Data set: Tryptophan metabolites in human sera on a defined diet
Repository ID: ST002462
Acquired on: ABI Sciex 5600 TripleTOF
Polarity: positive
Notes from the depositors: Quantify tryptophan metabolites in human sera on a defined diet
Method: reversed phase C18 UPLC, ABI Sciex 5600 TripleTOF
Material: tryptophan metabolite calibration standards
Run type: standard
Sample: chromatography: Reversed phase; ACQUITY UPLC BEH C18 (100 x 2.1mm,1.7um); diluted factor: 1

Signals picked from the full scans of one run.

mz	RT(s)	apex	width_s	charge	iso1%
135.092	462	1.1e2	44	-	-
167.125	462	1.1e2	21	-	-
147.967	462	1.1e2	18	-	-
138.068	462	1.1e2	55	-	-
182.103	462	1.0e2	18	-	-
258.129	462	9.7e1	23	-	-
143.095	462	9.6e1	16	-	-
124.052	462	8.5e1	101	-	-
109.075	462	7.9e1	37	-	-
96.669	462	6.9e1	18	-	-
179.003	462	5.8e1	23	-	-
105.079	462	5.1e1	14	-	-
98.992	465	1.4e2	37	-	-
155.097	465	1.3e2	30	-	-
135.939	465	1.2e2	83	-	-
268.135	465	1.2e2	16	-	-
171.097	465	1.1e2	74	-	-
221.140	465	1.1e2	39	-	-
241.912	465	9.3e1	28	-	-
383.346	465	9.2e1	21	-	-
176.993	465	8.0e1	51	-	-
223.194	465	7.6e1	18	-	-
95.057	465	5.9e1	71	-	-
67.032	465	5.6e1	18	-	-
111.128	465	4.5e1	23	-	-
77.947	465	4.0e1	23	-	-
125.111	467	2.0e2	25	-	-
218.953	467	1.8e2	11	-	-
116.981	467	1.5e2	87	-	-
146.948	467	1.4e2	28	-	-
158.170	467	1.1e2	37	-	-
102.100	467	1.1e2	92	-	-
153.143	467	1.1e2	57	-	-
104.964	467	1.1e2	18	-	-
150.041	467	1.1e2	18	-	-
118.973	467	9.4e1	25	-	-
206.047	467	9.2e1	23	-	-
145.049	467	8.9e1	21	-	-
225.284	469	8.9e1	39	-	-
187.980	472	2.3e2	14	-	-
